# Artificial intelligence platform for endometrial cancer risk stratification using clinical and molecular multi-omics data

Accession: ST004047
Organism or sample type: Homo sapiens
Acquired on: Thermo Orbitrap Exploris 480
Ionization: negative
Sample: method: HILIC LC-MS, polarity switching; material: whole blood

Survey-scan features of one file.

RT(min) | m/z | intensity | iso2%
3.71 | 261.074 | 4.3e5 | -
3.72 | 502.295 | 5.3e6 | -
3.72 | 734.424 | 2.9e6 | -
3.72 | 1019.610 | 1.9e6 | -
3.72 | 494.361 | 1.2e6 | -
3.72 | 120.079 | 1.0e6 | -
3.72 | 125.929 | 8.7e5 | -
3.72 | 391.226 | 8.2e5 | -
3.73 | 492.346 | 5.0e6 | -
3.73 | 566.383 | 4.1e6 | -
3.73 | 995.609 | 2.4e6 | 28
3.73 | 975.641 | 2.2e6 | -
3.73 | 503.322 | 1.1e6 | -
3.73 | 255.631 | 4.2e5 | -
3.74 | 253.217 | 1.9e6 | -
3.74 | 973.624 | 1.5e6 | -
3.74 | 636.350 | 9.8e5 | -
3.74 | 225.063 | 8.1e5 | -
3.74 | 241.217 | 6.3e5 | -
3.74 | 166.994 | 5.8e5 | -
3.74 | 518.393 | 4.3e5 | -
3.75 | 466.295 | 5.1e6 | -
3.75 | 329.161 | 2.8e6 | -
3.75 | 971.610 | 2.2e6 | -
3.75 | 227.202 | 1.6e6 | -
3.75 | 364.188 | 1.1e6 | -
3.75 | 250.951 | 8.7e5 | -
3.75 | 516.286 | 7.8e5 | -
3.75 | 521.421 | 6.8e5 | -
3.75 | 108.020 | 5.0e5 | -
3.75 | 588.260 | 4.8e5 | -
3.76 | 540.367 | 5.7e6 | 7
3.76 | 130.087 | 2.1e6 | -
3.76 | 255.045 | 1.7e6 | -
3.76 | 498.261 | 1.1e6 | -
3.76 | 775.679 | 1.1e6 | -
3.76 | 943.639 | 8.2e5 | -
3.76 | 439.343 | 6.7e5 | -
3.76 | 521.348 | 5.3e5 | -
3.76 | 609.474 | 5.0e5 | -
